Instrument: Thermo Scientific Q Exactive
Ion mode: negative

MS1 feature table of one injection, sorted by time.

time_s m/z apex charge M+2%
1026 510.962 1.0e5 - -
1026 369.972 8.7e4 - -
1026 307.003 7.3e4 - -
1027 458.910 2.8e5 - -
1027 510.944 2.3e5 - -
1027 630.903 1.4e5 - -
1027 173.957 1.2e5 - -
1027 451.975 1.2e5 - -
1027 203.033 9.2e4 - -
1027 552.929 8.2e4 - -
1027 112.052 3.1e5 - -
1027 388.922 1.3e5 - -
1027 483.937 1.2e5 - -
1027 304.856 1.2e5 - -
1028 518.931 1.5e5 - -
1028 486.983 1.2e5 - -
1028 616.908 1.1e5 - -
1028 444.991 1.1e5 - -
1028 117.056 8.9e4 - -
1028 142.966 8.4e4 - -
1028 696.933 4.1e5 - -
1028 524.939 4.0e5 - -
1028 451.983 3.8e5 - -
1028 322.001 3.3e5 - -
1028 654.922 2.0e5 - -
1028 232.965 2.0e5 - -
1028 720.894 1.7e5 - -
1028 247.105 1.6e5 - -
1028 712.906 1.6e5 - -
1028 496.949 1.2e5 - -
1028 544.940 1.1e5 - -
1028 82.003 1.0e5 - -
1028 127.047 4.8e4 - -
1029 540.913 3.6e5 - -
1029 533.986 3.1e5 - -
1029 756.954 2.2e5 - -
1029 263.148 1.7e5 - -
1029 580.906 1.6e5 - -
1029 646.877 1.6e5 - -
1029 728.881 1.5e5 - -
1029 404.004 2.9e5 - -
1029 412.967 2.8e5 - -
1029 512.958 2.6e5 - -
1029 674.951 2.5e5 - -
1029 517.955 2.1e5 - -
1029 818.928 1.4e5 - -
1029 650.989 1.3e5 - -
1029 736.925 1.2e5 - -
1030 606.942 2.8e5 - -
1030 98.975 2.8e5 - -
1030 491.953 1.5e5 - -
1030 143.999 8.7e4 - -
1030 533.977 8.5e4 - -
1031 180.931 3.2e5 - -
1031 493.986 2.6e5 - -
1031 532.955 2.4e5 - -
1031 600.934 2.1e5 - -
1031 227.005 1.7e5 - -
1031 246.857 1.5e5 - -
1031 138.988 1.5e5 - -
1031 149.055 1.2e5 - -
1031 328.793 1.1e5 - -
1031 942.941 5.6e4 - -
1031 386.943 4.2e5 - -
1031 475.951 3.6e5 - -
1031 712.964 3.3e5 - -
1031 565.941 2.3e5 - -
1031 838.957 1.6e5 - -
1031 212.091 1.6e5 - -
1031 522.954 1.5e5 - -
1031 370.981 1.2e5 - -
1031 533.950 1.1e5 - -
1031 481.953 1.1e5 - -
1031 643.979 5.5e4 - -
1032 606.999 2.2e5 - -
1032 487.931 2.0e5 - -
1032 794.967 1.3e5 - -
1032 401.963 1.2e5 - -
1032 263.148 2.6e5 - -
1032 340.990 1.9e5 - -
1032 677.466 1.4e5 - -
1032 659.925 1.0e5 - -
1032 109.041 9.5e4 - -
1033 836.978 4.1e5 - -
1033 778.935 3.1e5 - -
1033 166.994 2.9e5 - -
1033 248.997 2.8e5 - -
1033 411.983 2.8e5 - -
1033 662.909 2.3e5 - -
1033 495.947 2.1e5 - -
1033 826.915 1.9e5 - -
1033 636.464 1.8e5 - -
1033 365.964 1.8e5 - -
1033 96.977 1.2e5 - -
1033 369.980 4.0e5 - -
1033 553.960 3.6e5 - -
1033 647.943 2.9e5 - -
1033 568.986 2.6e5 - -
1033 614.959 2.6e5 - -
1033 525.469 2.5e5 - -
1033 688.946 2.1e5 - -
1033 528.932 1.9e5 - -
1033 265.075 1.8e5 - -
1033 860.938 1.8e5 - -
1033 101.011 1.7e5 - -
1033 236.065 1.7e5 - -
1033 135.045 1.3e5 - -
1034 98.975 2.9e5 - -
1034 569.935 2.6e5 - -
1034 248.985 2.1e5 - -
1034 410.004 1.9e5 - -
1034 478.975 1.8e5 - -
1034 630.932 1.4e5 - -
1034 682.938 1.9e5 - -
1034 137.028 1.7e5 - -
1034 411.253 1.4e5 - -
1035 140.992 4.3e5 - -
1035 181.087 3.2e5 - -
1035 197.049 2.5e5 - -
1035 517.453 2.0e5 - -
1035 180.038 1.8e5 - -
1035 734.441 1.5e5 - -
1036 120.017 2.9e5 - -
1036 640.959 1.7e5 - -
1036 283.961 1.5e5 - -
1036 696.961 1.4e5 - -
1036 329.175 1.3e5 - -
1036 226.028 7.4e4 - -
1036 744.912 2.4e5 - -
1036 764.941 2.0e5 - -
1036 245.997 1.9e5 - -
1036 729.947 1.8e5 - -
1036 264.008 1.8e5 - -
1036 136.991 1.1e5 - -
1037 804.464 4.2e5 - -
1037 664.985 2.9e5 - -
1037 775.443 2.4e5 - -
1037 615.953 2.2e5 - -
1037 655.959 2.2e5 - -
1037 307.998 1.7e5 - -
1037 534.982 1.7e5 - -
1037 328.795 1.5e5 - -
1037 246.858 1.3e5 - -
1037 594.961 4.1e5 - -
1037 635.964 3.9e5 - -
1037 918.980 3.1e5 - -
1037 599.456 3.1e5 - -
1037 610.936 3.1e5 - -
1037 573.956 2.4e5 - -
1037 730.478 1.8e5 - -
1037 155.033 1.6e5 - -
1037 510.016 1.5e5 - -
1037 504.997 1.4e5 - -
1038 746.987 2.4e5 - -
1038 693.440 2.4e5 - -
1038 478.975 2.2e5 - -
1038 636.019 2.0e5 - -
1038 546.963 1.5e5 - -
1038 816.933 7.4e4 - -
1038 717.967 3.6e5 - -
1038 558.455 3.3e5 - -
1038 330.989 2.8e5 - -
1038 346.011 2.8e5 - -
1038 823.985 2.7e5 - -
1038 124.002 2.2e5 - -
1038 942.941 2.0e5 - -
1038 130.061 2.0e5 - -
1038 799.969 1.9e5 - -
1038 410.722 1.5e5 - -
1038 140.986 1.4e5 - -
1038 141.051 1.3e5 - -
1038 122.033 1.2e5 - -
1039 344.810 3.4e5 - -
1039 442.965 3.0e5 - -
1039 742.959 2.7e5 - -
1039 151.061 2.1e5 - -
1039 770.949 1.9e5 - -
1039 582.968 1.8e5 - -
1040 692.939 3.8e5 - -
1040 636.494 3.4e5 - -
1040 82.003 2.6e5 - -
1040 404.998 2.6e5 - -
1040 712.936 1.9e5 - -
1040 905.986 1.5e5 - -
1040 142.074 4.1e5 - -
1040 599.959 2.7e5 - -
1040 129.092 6.8e4 - -
1041 566.471 4.0e5 - -
1041 224.016 3.7e5 - -
1041 144.024 3.4e5 - -
1041 758.969 3.4e5 - -
1041 262.876 2.9e5 - -
1041 141.967 4.2e5 - -
1041 587.977 4.1e5 - -
1041 731.013 3.8e5 - -
1041 669.981 3.7e5 - -
1041 422.968 3.1e5 - -
1041 642.981 2.1e5 - -
1041 674.981 1.9e5 - -
1041 426.737 1.6e5 - -
1041 283.961 1.6e5 - -
1042 938.946 3.4e5 2 -
1042 345.219 3.0e5 - -
1042 180.933 2.7e5 - -
1042 396.972 2.4e5 - -
1042 562.970 2.3e5 - -
1042 140.799 2.1e5 - -
1042 140.982 1.6e5 - -
1042 676.965 4.0e5 - -
1042 468.946 4.0e5 - -
1042 128.005 3.1e5 - -
1042 308.031 2.7e5 - -
1042 898.447 2.6e5 - -
1042 568.010 2.4e5 - -
1042 389.006 2.2e5 - -
1042 686.962 8.3e4 - -
1043 645.518 3.9e5 - -
1043 824.962 2.2e5 - -
1043 141.052 1.6e5 - -
1043 87.009 1.6e5 - -
1043 633.979 2.6e5 - -
1043 390.001 2.5e5 - -
1043 181.088 2.2e5 - -
1043 616.985 1.9e5 - -
1043 157.087 1.6e5 - -
1044 897.947 3.7e5 - -
1044 390.034 3.6e5 - -
1044 345.222 3.6e5 - -
1044 710.968 2.7e5 2 -
1044 756.040 2.3e5 2 -
1044 891.527 1.9e5 - -
1044 881.050 1.5e5 - -
1045 582.981 4.0e5 - -
1045 513.488 4.0e5 - -
1045 717.019 3.9e5 - -
1045 741.956 3.7e5 - -
1045 664.984 3.4e5 - -
1045 730.477 3.0e5 - -
1045 536.948 2.8e5 - -
1045 563.013 2.5e5 - -
1045 823.959 2.4e5 - -
1045 199.170 2.3e5 - -
1045 805.453 1.8e5 - -
1045 660.455 1.7e5 - -
1045 563.957 7.6e4 - -
1045 856.945 4.3e5 2 -
1045 265.017 4.0e5 - -
1045 966.960 3.9e5 - -
1045 950.929 3.9e5 - -
1045 944.007 3.9e5 - -
1045 640.458 3.6e5 - -
1045 623.983 3.4e5 2 -
1045 511.026 3.2e5 - -
1045 550.618 2.5e5 - -
1045 942.999 2.5e5 - -
1045 171.027 2.2e5 - -
1045 604.516 2.1e5 - -
1045 545.480 1.9e5 - -
1045 604.958 1.7e5 - -
1045 495.006 1.6e5 - -
1046 886.466 4.2e5 - -
1046 669.967 3.4e5 - -
1046 619.020 3.4e5 - -
1046 770.978 3.4e5 2 -
1046 428.014 3.2e5 - -
1046 587.964 3.0e5 - -
1046 685.976 3.0e5 - -
1046 782.958 2.7e5 - -
1046 560.978 2.4e5 - -
1046 492.007 2.4e5 - -
1046 756.984 2.4e5 - -
1046 897.497 2.2e5 - -
1046 534.981 1.7e5 - -
1046 480.967 1.7e5 - -
1046 860.938 1.5e5 - -
1046 906.965 8.5e4 - -
1046 510.974 8.5e4 - -
1046 636.995 3.6e5 - -
1046 769.024 3.3e5 - -
1046 903.507 3.2e5 - -
1046 603.972 3.0e5 - -
1046 692.974 2.8e5 - -
1046 493.492 2.8e5 - -
1046 644.974 2.6e5 - -
1046 979.948 2.5e5 - -
1046 513.989 1.8e5 - -
1047 599.456 3.0e5 - -
1047 292.003 2.7e5 - -
1047 811.979 2.5e5 - -
1047 764.941 2.0e5 - -
1047 915.988 1.9e5 - -
1047 619.454 1.8e5 - -
1047 710.982 3.7e5 - -
1047 263.150 2.5e5 - -
1047 697.957 2.5e5 - -
1047 813.015 2.2e5 - -
1047 118.970 2.0e5 - -
1047 879.546 1.5e5 - -
1048 505.473 3.9e5 2 -
1048 344.813 3.1e5 - -
1048 592.977 2.9e5 - -
1048 374.006 2.8e5 - -
1048 82.003 2.7e5 - -
1048 846.944 2.3e5 - -
1048 670.467 2.1e5 - -
1048 427.300 1.8e5 - -
1048 607.973 9.2e4 - -
1048 494.995 4.0e5 - -
1048 781.003 3.5e5 - -
1048 968.468 3.2e5 - -
1048 722.963 3.0e5 - -
1048 891.025 2.9e5 - -
1048 521.969 2.9e5 - -
1048 944.507 2.8e5 - -
1048 602.977 2.7e5 - -
1048 413.003 2.3e5 - -
1048 775.443 2.3e5 - -
1048 770.950 1.5e5 - -
1048 898.940 8.7e4 - -
1048 640.947 8.5e4 - -
1049 541.966 2.2e5 - -
1049 664.971 1.8e5 - -
1049 593.030 8.5e4 - -
1050 331.000 3.7e5 - -
1050 210.000 3.2e5 - -
1050 705.986 3.1e5 - -
1050 120.017 2.9e5 - -
1050 799.969 2.4e5 - -
1050 328.001 1.5e5 - -
1050 724.985 1.4e5 - -
1050 677.495 1.4e5 - -
1050 322.996 1.8e5 - -
1050 852.952 1.7e5 - -
1050 573.956 1.4e5 - -
1051 630.960 2.5e5 - -
1051 599.958 2.5e5 - -
1051 513.989 1.6e5 - -
1051 648.976 1.6e5 - -
1051 606.942 1.5e5 - -
1051 404.998 1.5e5 - -
1051 553.960 1.5e5 - -
1051 826.915 1.5e5 - -
1051 561.975 1.4e5 - -
1051 236.065 1.4e5 - -
1051 225.995 1.3e5 - -
1051 475.950 3.1e5 - -
1051 98.975 2.7e5 - -
1051 577.950 2.5e5 1 -
1051 614.930 2.1e5 - -
1051 180.042 2.0e5 - -
1051 121.014 2.0e5 - -
1051 180.038 1.9e5 - -
1051 575.988 1.7e5 - -
1051 283.961 1.6e5 - -
1051 860.940 1.5e5 - -
1051 197.049 1.5e5 - -
1051 328.794 1.2e5 - -
1052 569.934 2.3e5 - -
1052 365.964 1.8e5 - -
1052 517.453 1.7e5 - -
1052 524.939 1.6e5 - -
1052 600.934 1.6e5 - -
1052 138.988 1.5e5 - -
1052 137.028 1.4e5 - -
1052 512.958 1.4e5 - -
1052 140.799 1.4e5 - -
1052 144.000 1.1e5 - -
1052 370.981 9.5e4 - -
1052 509.968 9.5e4 - -
1052 141.047 9.4e4 - -
1052 183.014 3.0e5 - -
1052 548.957 2.9e5 - -
1052 696.933 2.2e5 - -
1052 662.909 2.0e5 - -
1052 517.955 2.0e5 - -
1052 646.878 1.9e5 - -
1052 264.008 1.6e5 - -
1052 446.930 1.6e5 - -
1052 589.930 1.5e5 - -
1052 470.925 1.3e5 - -
1052 422.968 1.2e5 - -
1052 496.949 1.2e5 - -
1052 688.947 1.2e5 - -
1052 487.931 1.1e5 - -
1052 329.176 1.1e5 - -
1052 307.003 1.0e5 - -
1053 466.954 3.8e5 - -
1053 248.986 2.6e5 - -
1053 528.932 2.2e5 - -
1053 580.906 1.6e5 - -
1053 329.980 1.5e5 - -
1053 245.997 1.4e5 - -
1053 447.967 1.2e5 - -
1053 572.919 8.8e4 - -
1053 328.796 8.1e4 - -
1054 384.951 3.7e5 - -
1054 196.994 3.4e5 - -
1054 196.983 3.0e5 - -
1054 180.932 2.7e5 - -
1054 99.038 2.6e5 - -
